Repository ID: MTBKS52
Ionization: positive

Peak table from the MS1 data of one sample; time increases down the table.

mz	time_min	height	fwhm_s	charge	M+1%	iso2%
179.067	2.60	3.2e1	2	-	-	-
159.962	2.60	1.0e1	4	-	-	-
110.018	2.60	1.0e1	8	-	-	-
126.958	2.60	9.1e0	3	-	-	-
100.503	2.60	7.1e0	7	-	-	-
452.167	2.61	2.5e1	4	-	-	-
100.508	2.61	8.1e0	4	-	-	-
145.929	2.62	1.6e1	5	-	-	-
436.155	2.62	9.3e0	2	-	-	-
143.959	2.62	8.6e0	6	-	-	-
186.955	2.64	3.2e1	6	-	-	-
111.018	2.64	1.7e1	5	-	-	-
171.994	2.64	1.0e1	6	-	-	-
112.014	2.64	7.2e0	3	-	-	-
371.008	2.66	2.3e1	3	-	-	-
384.012	2.66	1.6e1	4	-	-	-
117.936	2.67	1.3e1	7	-	-	-
132.102	2.67	8.1e0	4	-	-	-
130.008	2.68	1.1e1	12	-	-	-
143.966	2.68	9.9e0	4	-	-	-
137.022	2.68	7.9e0	4	-	-	-
187.957	2.68	6.1e0	3	-	-	-
141.958	2.69	3.7e1	4	-	-	-
117.962	2.70	8.1e0	4	-	-	-
325.096	2.71	8.1e0	4	-	-	-
102.015	2.71	1.2e1	4	-	-	-
100.509	2.71	1.2e1	7	-	-	-
102.090	2.71	8.3e0	4	-	-	-
112.022	2.72	7.1e0	4	-	-	-
186.956	2.74	3.2e1	3	-	-	-
290.175	2.75	1.4e1	4	-	-	-
132.102	2.76	1.0e1	5	-	-	-
158.081	2.77	1.4e1	6	-	-	-
141.961	2.78	5.0e1	13	-	-	-
422.166	2.78	1.6e1	5	-	-	-
171.112	2.79	9.1e0	2	-	-	-
114.968	2.80	1.6e1	7	-	-	-
145.930	2.80	1.4e1	7	-	-	-
120.083	2.81	8.1e0	4	-	-	-
116.972	2.81	6.9e0	6	-	-	-
